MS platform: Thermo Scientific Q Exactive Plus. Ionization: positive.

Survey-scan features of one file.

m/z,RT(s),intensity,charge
451.363,863,2.5e6,-
496.420,863,1.1e6,-
690.442,863,8.8e5,1
498.363,863,6.9e5,-
110.020,863,4.7e6,-
427.303,863,3.5e6,1
539.522,863,3.2e6,-
111.020,863,2.9e6,-
876.624,863,1.8e6,1
878.639,863,1.5e6,1
450.815,863,9.4e5,2
269.248,863,8.1e5,-
439.824,863,8.1e5,2
450.379,863,7.4e5,-
470.312,863,6.6e5,-
542.390,863,6.4e5,2
309.242,864,2.0e6,-
394.316,864,6.0e5,-
834.614,865,3.2e6,1
426.324,865,2.6e6,2
646.415,865,1.1e6,1
428.802,865,8.6e5,-
417.811,865,7.2e5,-
242.248,865,7.0e5,-
520.508,866,1.5e6,1
383.277,866,1.0e6,-
487.324,866,6.8e5,-
331.224,866,5.3e5,-
602.389,867,1.5e6,1
802.552,867,5.9e5,1
591.317,868,1.7e6,1
275.258,868,1.3e6,-
513.387,868,1.1e6,2
443.298,868,7.0e5,-
420.214,868,6.2e5,-
540.525,868,5.9e5,1
334.295,869,1.4e6,-
558.363,869,1.3e6,1
297.240,869,9.8e5,-
484.472,869,5.6e5,-
751.517,869,5.2e5,1
656.494,870,5.6e5,1
394.316,871,2.1e6,1
707.491,871,1.0e6,1
452.358,871,6.4e5,1
540.410,871,7.3e5,-
672.488,871,5.1e5,1
663.465,872,2.1e6,1
612.468,872,1.2e6,1
514.337,872,8.6e5,-
470.351,872,8.4e5,2
519.293,872,8.4e5,-
542.389,872,5.6e5,-
744.546,872,5.2e5,1
295.263,873,3.1e6,1
846.578,873,9.3e5,1
496.384,873,6.6e5,-
348.287,873,6.6e5,-
350.290,873,5.7e5,-
448.337,874,1.1e6,2
700.520,874,1.0e6,1
628.463,874,7.7e5,1
619.439,875,2.5e6,1
597.457,875,5.6e5,-
548.300,875,4.6e6,1
531.273,875,2.0e6,1
482.860,875,1.2e6,2
493.851,875,1.2e6,2
485.287,875,1.1e6,1
576.331,875,8.9e5,-
575.412,876,4.2e6,1
656.493,876,1.9e6,1
584.436,876,1.3e6,1
553.430,876,9.6e5,1
630.460,876,8.1e5,2
790.588,876,7.9e5,1
652.474,876,7.1e5,2
452.358,876,5.9e5,-
598.488,876,5.3e5,-
507.269,876,5.3e5,1
964.713,876,5.0e5,1
490.366,877,2.4e6,2
608.447,877,8.4e5,2
723.541,877,5.6e5,2
612.467,878,4.0e6,1
746.561,878,1.9e6,1
540.410,878,1.5e6,1
509.404,878,1.2e6,1
554.462,878,7.4e5,1
702.536,879,2.5e6,1
256.264,880,2.2e6,1
465.378,880,2.0e6,1
659.513,880,1.2e6,-
510.436,880,1.0e6,1
455.345,880,6.1e5,-
496.384,882,1.6e6,1
521.384,882,6.9e5,2
529.371,882,6.3e5,-
619.438,882,5.6e5,1
628.463,882,5.5e5,-
476.351,882,3.1e6,2
421.352,882,2.8e6,1
466.410,882,1.6e6,1
499.371,882,1.3e6,2
584.437,882,1.2e6,1
934.667,882,1.2e6,1
575.413,882,1.2e6,1
527.384,882,1.0e6,2
564.421,882,8.7e5,2
478.828,882,6.5e5,2
467.837,882,5.8e5,2
804.604,882,5.2e5,-
311.258,883,3.0e6,1
333.240,883,1.0e6,1
452.358,884,1.0e6,1
485.345,884,7.4e5,1
399.308,885,2.3e6,1
377.326,885,2.0e6,1
477.358,885,1.8e6,2
540.410,885,1.6e6,1
475.343,886,8.1e5,2
129.987,886,5.4e5,-
436.363,886,3.3e6,1
455.345,886,1.6e6,2
441.319,886,8.5e5,1
496.384,887,1.7e6,1
848.631,888,6.1e5,1
282.279,889,3.6e6,1
311.258,889,3.2e6,1
452.358,889,2.2e6,1
392.337,889,1.2e6,1
542.408,889,6.9e5,2
328.285,889,5.4e5,-
904.620,889,5.1e5,1
804.604,890,7.2e5,1
357.300,891,7.6e5,-
339.290,891,7.2e5,-
333.300,892,1.9e6,1
350.327,892,1.5e6,1
760.578,892,1.2e6,1
355.282,892,8.1e5,1
316.285,893,2.0e6,1
716.552,894,2.2e6,1
520.395,895,4.5e6,2
519.387,895,1.2e6,2
522.872,895,7.4e5,2
511.882,895,5.7e5,2
672.525,896,4.2e6,1
336.290,898,2.4e6,1
265.253,898,7.9e5,-
633.454,898,6.0e5,1
589.428,900,1.1e6,1
556.406,900,8.7e5,2
637.468,900,5.0e5,2
554.426,900,5.0e5,1
505.371,901,4.1e6,2
504.364,902,1.1e6,2
582.457,902,7.9e5,1
507.849,902,6.1e5,2
313.274,902,3.3e6,1
330.300,902,3.0e6,1
335.256,902,1.8e6,1
545.402,902,1.6e6,1
538.431,903,1.1e6,1
615.455,903,5.9e5,2
501.376,904,2.0e6,1
556.530,904,1.1e6,1
490.348,904,6.5e5,2
593.276,905,7.9e5,1
698.499,905,7.4e5,1
494.405,906,9.2e5,1
593.442,906,5.2e5,1
457.350,907,1.3e6,1
450.379,909,5.2e5,1
328.321,912,8.1e5,1
571.429,913,5.1e5,2
512.503,915,3.6e6,1
408.368,915,9.9e5,1
406.329,916,1.7e6,1
384.347,916,1.5e6,1
338.342,916,5.6e5,1
485.360,916,2.0e6,1
427.357,916,1.8e6,1
445.367,916,8.7e5,1
549.415,918,3.6e6,2
534.392,918,2.8e6,-
548.408,918,1.3e6,2
533.384,918,1.1e6,2
730.567,918,5.3e5,1
585.426,918,5.0e5,-
534.894,919,1.5e6,2
686.541,919,8.4e5,1
519.369,919,8.0e5,2
642.515,921,1.3e6,1
598.489,924,1.3e6,1
554.463,926,1.8e6,1
510.436,930,9.2e5,1
578.437,942,1.0e6,2
563.413,942,1.0e6,2
284.295,945,7.1e5,1
592.434,962,5.9e5,2
144.982,968,5.1e5,-
607.458,970,6.1e5,2
124.087,990,7.7e5,-
124.087,1009,8.2e5,-
124.087,1016,1.3e6,-
144.982,1016,5.1e5,-
144.982,1034,6.3e5,-
144.982,1036,6.3e5,-
144.982,1042,6.6e5,-
144.982,1043,5.6e5,-
144.982,1051,5.3e5,-
144.982,1059,7.7e5,-
144.982,1062,9.0e5,-
144.982,1065,6.5e5,-
144.982,1068,8.2e5,-
144.982,1077,1.3e6,-
142.159,1080,3.0e6,-
123.080,1080,1.2e6,1
128.107,1080,1.1e6,-
90.977,1080,5.4e5,-
536.165,1080,5.2e5,1
128.143,1081,3.3e6,1
122.096,1081,3.0e6,1
107.967,1082,1.4e6,-
108.081,1082,5.8e5,-
129.988,1082,1.7e6,-
540.535,1082,7.3e5,1
104.071,1082,6.0e5,-
102.128,1083,3.2e6,1
265.962,1083,2.3e6,-
90.091,1083,1.3e6,-
194.117,1083,1.3e6,-
104.107,1083,7.6e5,-
87.044,1083,6.2e5,-
224.128,1084,2.6e6,1
274.274,1084,1.6e6,-
140.068,1084,1.5e6,-
86.060,1084,1.4e6,-
601.334,1084,1.3e6,-
583.323,1084,1.1e6,1
623.316,1084,1.1e6,-
469.292,1084,8.2e5,1
306.894,1084,7.9e5,-
238.907,1084,7.2e5,-
495.308,1084,7.0e5,1
485.287,1084,6.8e5,-
510.391,1084,6.1e5,-
138.091,1084,5.1e5,-
186.981,1085,2.5e6,-
181.988,1085,1.5e6,-
526.313,1085,1.1e6,1
140.995,1085,8.5e5,-
102.034,1085,7.6e5,-
140.961,1085,6.4e5,-
524.370,1085,5.9e5,-
141.958,1085,4.0e6,-
109.521,1085,3.9e6,-
98.013,1085,3.8e6,-
90.507,1085,3.4e6,-
163.990,1085,3.4e6,-
115.964,1085,3.1e6,-
111.522,1085,3.0e6,-
207.017,1085,2.6e6,-
109.022,1085,2.3e6,1
97.514,1085,2.1e6,-
205.017,1085,2.1e6,1
99.014,1085,2.1e6,-
223.988,1085,2.0e6,-
120.025,1085,1.9e6,-
108.517,1085,1.9e6,-
165.991,1085,1.9e6,-
138.995,1085,1.7e6,-
97.969,1085,1.7e6,-
112.967,1085,1.4e6,-
98.961,1085,1.3e6,-
90.526,1085,1.2e6,-
131.533,1085,1.1e6,-
91.504,1085,1.1e6,-
117.959,1085,1.1e6,-
100.014,1085,9.3e5,-
209.013,1085,8.8e5,-
109.515,1085,8.3e5,-
153.993,1085,7.9e5,-
89.008,1085,7.8e5,-
111.968,1085,7.6e5,-
143.959,1085,7.3e5,-
121.023,1085,7.0e5,-
143.981,1085,6.9e5,-
107.517,1085,6.6e5,-
180.990,1085,6.3e5,-
130.521,1085,5.9e5,-
195.993,1085,5.8e5,-
181.014,1085,5.6e5,-
92.037,1086,3.1e6,1
84.081,1086,2.5e6,1
158.986,1086,8.7e5,-
101.509,1086,5.8e5,-
172.956,1087,1.6e6,-
152.995,1087,6.7e5,-
137.987,1087,6.1e5,-
174.957,1087,5.4e5,-
115.964,1089,2.2e6,-
169.977,1089,5.2e5,-
186.956,1092,8.6e5,-
199.988,1092,8.8e5,-
158.961,1094,2.1e6,-
200.995,1094,7.0e5,-
114.091,1099,3.5e6,-
158.961,1101,2.4e6,-
158.961,1104,2.3e6,-
158.961,1105,2.4e6,-
114.091,1110,3.9e6,-
158.961,1111,2.4e6,-
171.993,1112,6.2e5,-
158.961,1133,2.0e6,-
88.076,1135,1.4e6,-
158.961,1138,1.9e6,-
113.964,1145,1.4e6,-
88.076,1146,1.5e6,-
88.076,1151,1.6e6,-
113.964,1154,1.4e6,-
114.091,1155,2.4e6,-
113.964,1160,1.3e6,-
114.091,1165,2.4e6,-
88.076,1176,1.8e6,-
88.076,1187,1.9e6,-
89.060,1187,9.3e5,-
113.964,1192,1.5e6,-
